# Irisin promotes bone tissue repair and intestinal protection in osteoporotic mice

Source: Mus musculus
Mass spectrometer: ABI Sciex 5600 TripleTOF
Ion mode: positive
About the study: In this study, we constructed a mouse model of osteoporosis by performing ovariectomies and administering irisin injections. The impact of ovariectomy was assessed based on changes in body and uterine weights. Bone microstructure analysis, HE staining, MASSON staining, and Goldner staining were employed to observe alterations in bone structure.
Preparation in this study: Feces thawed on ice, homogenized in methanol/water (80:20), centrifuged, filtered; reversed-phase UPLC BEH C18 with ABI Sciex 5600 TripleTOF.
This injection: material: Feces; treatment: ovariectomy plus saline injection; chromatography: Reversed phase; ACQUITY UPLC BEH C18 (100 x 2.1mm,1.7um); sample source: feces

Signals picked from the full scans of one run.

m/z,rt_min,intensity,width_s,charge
294.1186,0.85,3.3e6,7,-
206.1025,0.85,3.2e6,12,-
102.0917,0.85,3.1e6,26,-
256.0698,0.85,3.0e6,3,-
283.1402,0.85,3.0e6,3,-
178.1439,0.85,2.9e6,3,-
267.0589,0.85,2.9e6,4,-
202.1076,0.85,2.7e6,5,-
257.1136,0.85,2.6e6,3,-
254.1249,0.85,2.6e6,3,-
285.0850,0.85,2.5e6,9,-
260.1608,0.85,2.5e6,3,-
167.1181,0.85,2.5e6,3,-
234.1339,0.85,2.4e6,5,-
290.1349,0.85,2.4e6,4,-
177.0872,0.85,2.3e6,14,-
305.0844,0.85,2.3e6,9,-
218.1136,0.85,2.3e6,4,-
337.1608,0.85,2.1e6,6,-
216.0981,0.85,2.0e6,3,-
201.0883,0.85,2.0e6,17,-
153.1023,0.85,1.8e6,5,-
305.1346,0.85,1.8e6,3,-
225.1237,0.85,1.6e6,5,-
349.1609,0.85,1.5e6,7,-
125.0712,0.85,1.3e6,6,-
269.1118,0.85,1.3e6,7,-
202.1802,0.85,1.3e6,3,-
111.0556,0.85,1.3e6,22,-
129.0660,0.85,1.2e6,21,-
205.0821,0.85,1.0e6,15,-
362.0850,0.85,1.0e6,7,-
335.0743,0.85,9.3e5,3,-
234.0975,0.86,1.0e7,14,1
222.0975,0.86,7.8e6,18,-
312.1113,0.86,6.2e6,5,-
126.0663,0.86,1.6e6,7,-
307.0443,0.86,1.5e6,5,-
241.1550,0.86,1.2e6,3,-
253.1115,0.86,1.1e6,12,-
166.0534,0.87,9.7e6,17,-
136.0758,0.87,9.6e6,3,-
258.0951,0.87,5.1e6,7,-
153.0408,0.87,4.4e6,5,-
123.0440,0.87,3.8e6,3,-
102.1281,0.87,2.7e6,4,-
171.1129,0.87,2.2e6,5,-
128.1071,0.87,1.8e6,7,-
147.0443,0.87,1.6e6,3,-
240.0871,0.88,9.6e6,4,-
147.0766,0.88,5.0e6,13,-
122.5371,0.88,4.1e6,4,-
239.0516,0.88,3.5e6,3,-
205.1186,0.88,3.4e6,6,-
233.1499,0.88,3.2e6,7,-
188.0228,0.88,3.2e6,6,-
143.0503,0.88,3.1e6,16,-
99.0426,0.88,2.8e6,12,-
148.0430,0.88,2.7e6,7,-
201.1236,0.88,2.1e6,6,-
119.0493,0.88,1.7e6,4,-
146.9961,0.88,1.6e6,5,-
277.0900,0.88,1.4e6,6,-
127.0382,0.88,1.1e6,3,-
406.1324,0.88,1.0e6,9,-
116.9774,0.88,1.0e6,9,-
261.1448,0.90,9.0e6,6,1
175.1192,0.90,8.8e6,15,-
175.1079,0.90,8.8e6,9,-
159.0279,0.90,8.8e6,5,-
184.0610,0.90,7.4e6,4,-
219.1342,0.90,6.1e6,6,-
321.0584,0.90,4.4e6,10,-
126.5452,0.90,3.0e6,3,-
185.0325,0.90,2.6e6,3,-
192.1384,0.90,2.5e6,7,-
92.0259,0.90,2.4e6,7,-
332.0744,0.90,2.4e6,6,-
172.0606,0.90,2.2e6,4,-
169.0585,0.90,2.2e6,3,-
100.1125,0.90,2.0e6,5,-
109.0198,0.90,2.0e6,6,-
256.0586,0.90,2.0e6,5,-
177.0000,0.90,1.9e6,6,-
103.5427,0.90,1.9e6,3,-
232.1293,0.90,1.8e6,7,-
225.0104,0.90,1.3e6,4,-
94.5472,0.90,1.3e6,9,-
83.0151,0.90,1.2e6,10,-
216.0871,0.90,1.2e6,14,-
89.5233,0.90,1.1e6,7,-
190.0711,0.91,1.0e7,3,-
90.5263,0.91,8.7e6,11,-
175.0715,0.91,7.8e6,15,-
112.0396,0.91,5.1e6,3,-
112.5390,0.91,3.4e6,5,-
200.0322,0.91,3.3e6,3,-
335.0950,0.91,2.5e6,10,-
250.0091,0.91,2.5e6,3,-
276.1446,0.91,2.5e6,5,-
154.0498,0.91,2.3e6,4,-
291.0491,0.91,2.2e6,7,-
116.0752,0.91,2.2e6,7,-
215.1393,0.91,2.1e6,6,-
187.0579,0.91,2.1e6,11,-
116.0675,0.91,2.1e6,7,-
81.5212,0.91,2.1e6,9,-
170.0925,0.91,2.0e6,11,-
101.5314,0.91,1.6e6,7,-
214.0483,0.91,1.6e6,3,-
244.0586,0.91,1.6e6,9,-
222.0800,0.91,1.6e6,5,-
295.1503,0.91,1.4e6,8,-
332.1107,0.91,1.4e6,4,-
122.0239,0.91,1.4e6,5,-
347.1220,0.91,1.4e6,5,-
247.0218,0.91,1.3e6,3,-
148.0666,0.91,1.2e6,7,-
173.0786,0.91,1.2e6,5,-
198.0761,0.91,1.1e6,5,-
148.0041,0.91,1.0e6,7,-
308.2182,0.91,9.1e5,7,-
101.0035,0.92,5.6e6,10,-
106.0502,0.92,4.9e6,15,-
348.0696,0.92,4.0e6,18,-
248.1133,0.92,3.8e6,10,-
119.5246,0.92,1.8e6,5,-
168.0769,0.92,1.6e6,13,-
96.9222,0.92,1.3e6,5,-
185.1148,0.92,1.1e6,7,-
97.0401,0.92,1.0e6,5,-
223.9724,0.92,9.3e5,9,-
112.8960,0.93,4.4e6,7,-
98.0605,0.93,1.3e6,22,-
332.0956,0.94,2.8e6,11,-
164.0918,0.94,1.7e6,13,-
202.0707,0.94,1.6e6,23,-
297.1062,0.94,1.5e6,5,-
207.9984,0.94,1.3e6,9,-
141.0064,0.94,1.2e6,9,-
114.8931,0.94,1.0e6,4,-
262.0926,0.94,1.0e6,14,-
212.0407,0.94,9.1e5,3,-
132.0657,0.95,9.6e6,14,-
134.0449,0.95,4.8e6,14,-
313.0800,0.95,2.5e6,5,-
104.1110,0.95,9.0e5,6,-
76.0400,0.96,2.5e6,13,-
88.0398,0.96,1.5e6,20,-
201.0371,0.96,1.1e6,3,-
182.0300,0.97,4.6e6,5,-
233.0507,0.97,1.4e6,9,-
321.0672,0.97,1.2e6,5,-
309.1296,0.97,1.0e6,11,-
292.1029,0.98,3.7e6,19,-
190.0126,0.98,1.5e6,18,-
205.9852,0.98,1.4e6,3,-
253.0823,0.98,1.0e6,5,-
338.1561,0.99,5.4e6,16,1
98.5125,0.99,2.3e6,13,-
238.0925,0.99,1.4e6,16,-
168.0294,0.99,1.4e6,5,-
148.0557,0.99,9.8e5,8,-
280.1032,1.01,2.5e6,16,-
152.0568,1.03,4.3e6,9,-
235.0004,1.05,9.6e5,7,-
126.0221,1.06,1.9e6,18,-
152.0567,1.07,1.0e7,3,-
113.9640,1.07,1.9e6,13,-
163.0391,1.07,1.5e6,13,-
182.9854,1.07,1.3e6,11,-
163.1330,1.07,1.2e6,14,-
203.1797,1.07,9.4e5,8,-
183.0806,1.08,2.1e6,13,-
221.1905,1.08,1.8e6,13,-
143.1067,1.08,1.4e6,12,-
85.0654,1.08,1.1e6,11,-
129.0548,1.08,1.1e6,12,-
135.0806,1.08,1.0e6,13,-
219.1747,1.08,1.0e6,13,-
153.1275,1.09,1.4e6,13,-
125.0963,1.09,1.2e6,12,-
127.1119,1.11,1.9e6,12,-
205.1954,1.11,1.5e6,11,-
111.0920,1.11,1.4e6,13,-
111.1171,1.11,9.2e5,12,-
157.0353,1.12,1.3e6,6,-
117.0550,1.12,1.2e6,11,-
103.0393,1.12,1.2e6,8,-
299.0621,1.12,1.1e6,7,-
100.0398,1.12,8.9e5,11,-
115.1121,1.13,3.9e6,9,-
95.0860,1.13,1.9e6,10,-
115.0756,1.13,1.4e6,14,-
281.0515,1.13,1.1e6,7,-
271.2633,1.13,1.0e6,5,-
190.0825,1.13,9.0e5,4,-
223.0639,1.14,5.2e6,9,-
174.0763,1.14,4.8e6,24,-
80.0212,1.14,2.1e6,19,-
